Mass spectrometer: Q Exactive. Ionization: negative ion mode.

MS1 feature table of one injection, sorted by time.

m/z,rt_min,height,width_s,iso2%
360.039,8.08,8.8e4,16,-
368.048,8.08,8.1e4,9,-
451.090,8.08,6.5e4,15,-
320.052,8.08,6.3e4,4,-
335.061,8.08,6.2e4,10,-
243.063,8.08,5.3e4,7,-
332.032,8.08,5.2e4,9,-
233.155,8.08,5.0e4,4,-
354.040,8.08,4.9e4,6,-
456.976,8.08,4.7e4,9,-
378.049,8.10,3.6e5,12,-
378.998,8.10,2.3e5,9,-
350.073,8.10,1.7e5,15,-
379.069,8.10,1.5e5,12,-
301.038,8.10,5.7e4,9,-
277.038,8.11,4.2e5,12,-
399.938,8.11,4.1e5,15,-
162.041,8.11,3.3e5,39,-
204.015,8.11,2.7e5,19,-
362.054,8.11,2.5e5,12,-
403.557,8.11,1.9e5,11,-
310.050,8.11,1.8e5,15,-
158.010,8.11,1.5e5,16,-
359.024,8.11,1.4e5,10,-
276.041,8.11,1.3e5,6,-
156.002,8.11,1.3e5,13,-
333.028,8.11,1.3e5,12,-
132.030,8.11,1.2e5,16,-
286.026,8.11,1.0e5,12,-
348.039,8.11,9.9e4,12,-
189.022,8.11,9.2e4,7,-
361.058,8.11,8.4e4,12,-
327.017,8.11,7.8e4,13,-
347.043,8.11,6.9e4,7,-
348.027,8.11,6.8e4,4,-
170.010,8.11,6.7e4,22,-
307.065,8.11,6.1e4,7,-
370.012,8.11,5.9e4,13,-
318.065,8.11,5.9e4,7,-
244.986,8.11,5.2e4,4,-
272.944,8.13,1.8e5,12,-
413.075,8.13,6.6e4,7,-
415.020,8.13,5.9e4,12,-
350.054,8.13,4.9e5,9,-
72.993,8.13,4.8e5,16,-
367.070,8.13,3.6e5,8,-
160.026,8.13,2.6e5,36,-
270.946,8.13,2.5e5,7,-
350.042,8.13,1.9e5,9,-
405.085,8.13,1.7e5,9,-
573.955,8.13,1.6e5,12,-
291.053,8.13,1.4e5,5,-
343.031,8.13,1.2e5,14,-
170.994,8.13,1.2e5,15,-
96.978,8.13,8.9e4,34,-
384.098,8.13,7.8e4,13,-
333.064,8.13,7.3e4,10,84
258.026,8.13,7.2e4,4,-
404.089,8.13,7.0e4,7,-
495.080,8.13,6.8e4,12,-
410.085,8.13,6.6e4,10,-
320.032,8.13,5.7e4,7,-
431.031,8.13,5.3e4,3,-
343.053,8.15,4.2e5,14,-
373.063,8.15,3.1e5,22,-
351.074,8.15,1.8e5,10,-
354.068,8.15,6.4e4,9,-
383.064,8.15,5.4e4,4,-
289.038,8.16,1.9e5,16,-
365.054,8.16,1.6e5,10,-
188.020,8.16,1.5e5,24,-
181.072,8.16,1.1e5,6,-
325.042,8.16,1.0e5,12,-
336.063,8.16,8.5e4,7,-
307.191,8.16,7.9e4,4,-
332.044,8.16,7.9e4,13,-
271.057,8.16,7.9e4,6,-
396.069,8.16,7.4e4,15,-
303.053,8.16,6.4e4,3,-
288.042,8.16,6.2e4,7,-
421.024,8.16,6.2e4,3,-
243.052,8.16,6.0e4,4,-
351.003,8.18,3.2e5,12,-
248.046,8.18,2.1e5,9,-
339.075,8.18,5.2e5,8,-
337.059,8.18,3.7e5,9,-
172.946,8.18,2.6e5,10,-
315.034,8.18,1.3e5,7,-
162.969,8.18,1.1e5,12,-
387.024,8.18,8.6e4,7,-
497.025,8.18,8.4e4,10,-
370.064,8.18,5.8e4,12,-
304.049,8.18,5.7e4,18,-
428.981,8.20,7.8e4,9,-
172.950,8.21,4.7e5,10,-
277.057,8.21,2.2e5,22,-
321.028,8.21,1.8e5,13,-
331.029,8.21,1.6e5,9,-
418.997,8.21,1.4e5,6,-
100.008,8.21,1.2e5,6,-
325.059,8.21,1.2e5,6,-
507.008,8.21,1.1e5,3,-
239.004,8.21,1.1e5,10,-
279.092,8.21,9.5e4,4,-
361.039,8.21,8.7e4,3,-
452.086,8.21,8.5e4,12,-
263.058,8.23,3.7e5,10,-
349.040,8.23,3.7e5,12,-
161.026,8.23,2.5e5,6,-
228.000,8.23,1.8e5,4,-
338.078,8.23,1.7e5,7,-
392.003,8.23,1.6e5,9,-
278.078,8.23,1.3e5,6,-
247.048,8.23,1.3e5,9,-
323.026,8.23,1.0e5,7,-
363.075,8.23,9.6e4,4,-
369.014,8.25,2.8e5,15,-
409.080,8.25,4.7e5,23,-
308.067,8.25,4.1e5,11,-
346.118,8.25,3.4e5,12,-
278.178,8.25,2.8e5,6,-
332.993,8.25,2.0e5,9,-
366.073,8.25,1.8e5,4,-
541.063,8.25,1.5e5,7,-
493.063,8.25,1.4e5,6,-
505.050,8.25,1.4e5,10,-
305.045,8.25,1.3e5,6,-
238.979,8.25,1.3e5,4,-
488.043,8.27,5.7e4,7,-
321.045,8.28,6.1e5,8,-
323.008,8.28,4.4e5,10,-
344.084,8.28,1.9e5,4,-
361.959,8.28,1.4e5,10,-
477.062,8.28,1.3e5,3,-
469.030,8.30,6.2e5,8,-
280.050,8.30,1.5e5,10,-
487.040,8.30,6.2e5,7,-
321.064,8.30,4.7e5,7,-
218.024,8.30,3.5e5,12,-
100.008,8.30,3.1e5,13,-
309.024,8.30,3.0e5,4,-
437.072,8.30,2.9e5,6,-
393.049,8.30,2.4e5,4,-
408.084,8.30,2.2e5,4,-
423.077,8.30,2.2e5,4,-
381.086,8.30,1.9e5,7,-
357.031,8.30,1.8e5,4,-
392.065,8.32,1.1e5,10,-
104.007,8.33,4.1e5,18,-
374.113,8.33,2.4e5,3,-
367.051,8.33,2.1e5,4,-
278.045,8.35,1.4e5,16,-
324.058,8.35,2.4e5,6,-
347.063,8.35,2.2e5,15,-
260.060,8.35,2.0e5,4,-
429.074,8.35,2.0e5,4,-
433.056,8.35,1.6e5,9,-
315.028,8.38,3.1e5,10,-
405.048,8.38,2.5e5,4,-
294.052,8.38,2.3e5,10,-
395.045,8.38,2.1e5,4,-
229.997,8.38,2.0e5,4,-
326.073,8.38,1.4e5,10,-
275.041,8.40,3.4e5,40,-
112.987,8.40,3.2e5,7,-
297.047,8.40,2.5e5,7,-
279.078,8.40,2.1e5,18,-
311.051,8.40,1.8e5,4,-
277.937,8.40,1.4e5,3,-
279.001,8.40,1.3e5,3,-
227.202,8.40,1.3e5,6,-
295.031,8.40,1.2e5,4,-
238.979,8.40,1.2e5,4,-
345.069,8.40,1.1e5,12,-
316.061,8.40,9.6e4,6,-
287.039,8.43,1.9e5,4,-
224.940,8.43,1.7e5,4,-
293.176,8.43,1.4e5,4,-
288.976,8.43,1.3e5,3,-
249.026,8.45,4.9e5,9,-
441.035,8.45,4.3e5,8,-
246.020,8.45,2.2e5,18,-
239.004,8.45,1.1e5,4,-
305.015,8.47,6.2e5,9,-
132.868,8.47,5.2e5,22,-
269.879,8.47,3.5e5,10,-
217.036,8.47,3.4e5,7,-
144.002,8.47,3.0e5,16,-
73.029,8.47,1.8e5,15,-
355.095,8.47,1.2e5,3,-
228.010,8.49,4.1e5,22,-
218.031,8.50,5.3e5,50,-
335.027,8.50,2.3e5,10,-
303.034,8.50,1.9e5,9,-
311.062,8.50,1.7e5,7,-
319.049,8.50,1.7e5,4,-
263.058,8.50,1.4e5,4,-
316.037,8.50,1.4e5,28,-
299.022,8.52,1.5e5,9,-
216.994,8.52,6.2e5,15,-
196.986,8.52,4.9e5,13,-
371.048,8.52,4.5e5,37,-
214.013,8.52,4.0e5,7,-
86.001,8.52,3.6e5,13,-
305.033,8.52,3.1e5,22,-
160.025,8.52,3.1e5,21,-
222.992,8.52,2.8e5,6,-
339.047,8.52,2.1e5,9,-
358.016,8.52,2.0e5,4,-
320.063,8.52,1.9e5,4,-
224.941,8.52,1.5e5,4,-
437.105,8.52,1.3e5,12,-
357.057,8.52,1.3e5,4,-
422.075,8.52,1.1e5,4,-
376.027,8.54,4.8e4,12,-
350.054,8.55,4.6e5,26,-
160.842,8.55,3.9e5,16,-
217.047,8.55,3.7e5,13,-
345.028,8.55,3.7e5,10,-
202.973,8.55,3.0e5,9,-
363.038,8.55,2.8e5,14,-
246.057,8.55,2.8e5,13,-
392.036,8.55,2.3e5,9,-
344.032,8.55,1.8e5,6,-
359.024,8.55,1.6e5,6,-
389.101,8.55,1.6e5,9,-
377.034,8.55,1.5e5,6,-
285.025,8.55,1.5e5,4,-
336.057,8.55,1.4e5,12,-
367.052,8.55,1.2e5,4,-
318.084,8.55,1.2e5,4,-
318.047,8.55,1.1e5,4,-
379.033,8.57,1.8e5,11,-
318.064,8.57,5.8e5,19,-
336.047,8.57,5.4e5,25,-
322.047,8.57,4.8e5,18,-
362.054,8.57,2.5e5,9,-
423.040,8.57,2.5e5,15,-
152.996,8.57,2.4e5,9,-
361.070,8.57,2.3e5,9,-
183.007,8.57,2.1e5,6,-
317.016,8.57,1.5e5,12,-
405.029,8.57,1.4e5,12,-
317.068,8.57,1.3e5,18,-
333.028,8.57,1.2e5,6,-
378.037,8.57,1.1e5,6,-
353.073,8.57,1.0e5,31,-
318.036,8.57,9.6e4,6,-
322.059,8.57,9.2e4,12,-
361.058,8.57,8.9e4,7,-
271.876,8.59,1.6e5,12,-
338.045,8.60,5.9e5,16,-
244.023,8.60,4.9e5,19,-
390.037,8.60,3.1e5,15,-
215.033,8.60,2.1e5,10,-
247.046,8.60,1.7e5,9,-
142.051,8.60,1.6e5,12,-
305.052,8.60,9.8e4,4,-
431.050,8.60,8.6e4,16,-
346.032,8.60,8.0e4,7,-
319.031,8.62,3.2e5,15,-
228.000,8.62,5.6e5,10,-
134.046,8.62,5.5e5,15,-
118.051,8.62,5.3e5,13,-
307.031,8.62,3.4e5,14,-
162.840,8.62,3.0e5,7,-
116.035,8.62,1.9e5,10,-
351.057,8.62,1.4e5,6,-
390.049,8.62,1.2e5,4,-
302.052,8.62,1.2e5,4,-
367.015,8.62,1.1e5,12,-
343.029,8.62,1.0e5,6,-
304.037,8.62,9.8e4,16,-
227.202,8.62,9.2e4,3,-
227.016,8.62,9.2e4,4,-
362.042,8.62,8.8e4,12,-
438.053,8.62,8.4e4,12,-
329.016,8.62,8.1e4,4,-
406.045,8.62,8.0e4,10,-
234.062,8.62,7.9e4,4,-
279.183,8.62,6.8e4,4,-
314.027,8.64,1.4e5,12,-
246.026,8.65,6.5e5,13,-
72.993,8.65,4.0e5,34,-
135.073,8.65,4.0e5,6,-
179.020,8.65,3.8e5,19,-
145.026,8.65,3.2e5,7,-
123.061,8.65,3.1e5,13,-
201.802,8.65,2.5e5,10,-
356.056,8.65,2.5e5,15,-
134.865,8.65,2.2e5,13,-
100.004,8.65,2.2e5,24,-
114.020,8.65,2.1e5,30,-
129.056,8.65,1.8e5,22,-
219.176,8.65,1.6e5,7,-
231.051,8.65,1.5e5,12,-
154.015,8.65,1.4e5,30,-
374.054,8.65,9.8e4,6,-
297.024,8.65,8.9e4,13,-
277.145,8.65,7.1e4,4,-
351.003,8.65,6.8e4,18,-
320.044,8.65,6.7e4,4,-
436.077,8.65,6.7e4,4,-
315.029,8.65,6.4e4,3,-
316.061,8.65,6.3e4,7,-
281.029,8.65,6.2e4,4,-
278.088,8.65,6.2e4,4,-
163.074,8.67,4.3e5,19,-
135.037,8.67,3.6e5,12,-
248.974,8.67,3.5e5,19,-
154.062,8.67,2.7e5,15,-
145.064,8.67,1.9e5,6,-
500.126,8.67,1.0e5,18,-
349.040,8.67,9.8e4,4,-
333.063,8.67,9.1e4,18,-
487.095,8.67,7.3e4,28,-
324.066,8.67,7.3e4,13,-
441.088,8.67,6.9e4,6,-
242.008,8.67,6.5e4,4,-
314.073,8.67,5.6e4,3,-
364.042,8.67,5.5e4,4,-
401.110,8.67,5.3e4,12,-
241.218,8.67,5.2e4,9,-
271.067,8.69,2.3e5,13,-
295.013,8.69,1.6e5,10,-
357.031,8.69,1.3e5,7,-
320.032,8.69,1.0e5,7,-
165.029,8.69,9.8e4,12,-
86.025,8.69,9.2e4,12,-
309.095,8.69,8.9e4,10,-
402.118,8.69,8.4e4,13,-
467.085,8.69,7.6e4,10,-
319.068,8.69,6.8e4,6,-
247.029,8.69,5.7e4,4,-
244.986,8.69,5.6e4,4,-
395.045,8.69,5.3e4,4,-
233.155,8.69,5.1e4,4,-
391.001,8.71,2.4e5,12,-
278.929,8.71,2.1e5,12,-
341.019,8.71,1.1e5,12,-
308.099,8.72,6.3e5,14,-
334.059,8.72,2.7e5,37,-
161.026,8.72,2.3e5,10,-
192.989,8.72,1.8e5,10,-
145.024,8.72,1.7e5,7,-
235.027,8.72,1.5e5,17,-
393.079,8.72,1.3e5,10,-
332.044,8.72,1.2e5,10,-
344.079,8.72,1.2e5,7,-
440.073,8.72,1.1e5,13,-
366.069,8.72,8.4e4,40,-
273.025,8.72,7.8e4,4,-
279.019,8.72,6.5e4,4,-
518.136,8.72,6.1e4,9,-
277.934,8.72,5.7e4,9,-
356.035,8.72,5.6e4,4,-
487.039,8.72,5.5e4,7,-
248.046,8.72,5.2e4,9,-
453.070,8.72,4.9e4,13,-
373.023,8.72,4.9e4,4,-
345.076,8.74,5.1e5,9,-
392.133,8.74,2.5e5,7,-
411.090,8.74,6.6e4,12,-
317.033,8.74,4.9e5,30,-
128.983,8.74,3.1e5,9,-
242.080,8.74,2.8e5,14,-
141.031,8.74,2.6e5,10,-
448.123,8.74,1.9e5,13,-
293.050,8.74,1.6e5,11,-
143.035,8.74,1.3e5,27,-
329.063,8.74,1.1e5,7,-
387.025,8.74,9.4e4,7,-
274.057,8.74,7.6e4,19,-
364.106,8.74,7.4e4,6,-
409.099,8.74,6.6e4,21,-
234.062,8.74,6.6e4,15,-
316.118,8.74,5.3e4,9,-
339.003,8.74,4.7e4,4,-
318.097,8.76,5.3e5,12,-
323.063,8.77,4.2e5,32,-
292.073,8.77,3.7e5,14,42
165.020,8.77,2.7e5,32,-
321.028,8.77,2.5e5,39,-
369.014,8.77,1.5e5,24,-
239.004,8.77,1.3e5,15,-
100.988,8.77,1.3e5,4,-
278.924,8.77,9.6e4,6,-
287.039,8.77,6.4e4,16,-
421.080,8.77,6.1e4,10,-
392.002,8.77,5.1e4,6,-
278.933,8.79,9.5e4,8,-
134.989,8.79,4.5e5,9,-
441.070,8.79,3.2e5,26,-
92.048,8.79,2.2e5,15,-
256.096,8.79,2.0e5,12,-
440.153,8.79,1.3e5,9,-
353.037,8.79,1.1e5,28,-
143.072,8.79,1.0e5,10,-
135.047,8.79,9.5e4,12,-
157.087,8.79,9.3e4,16,-
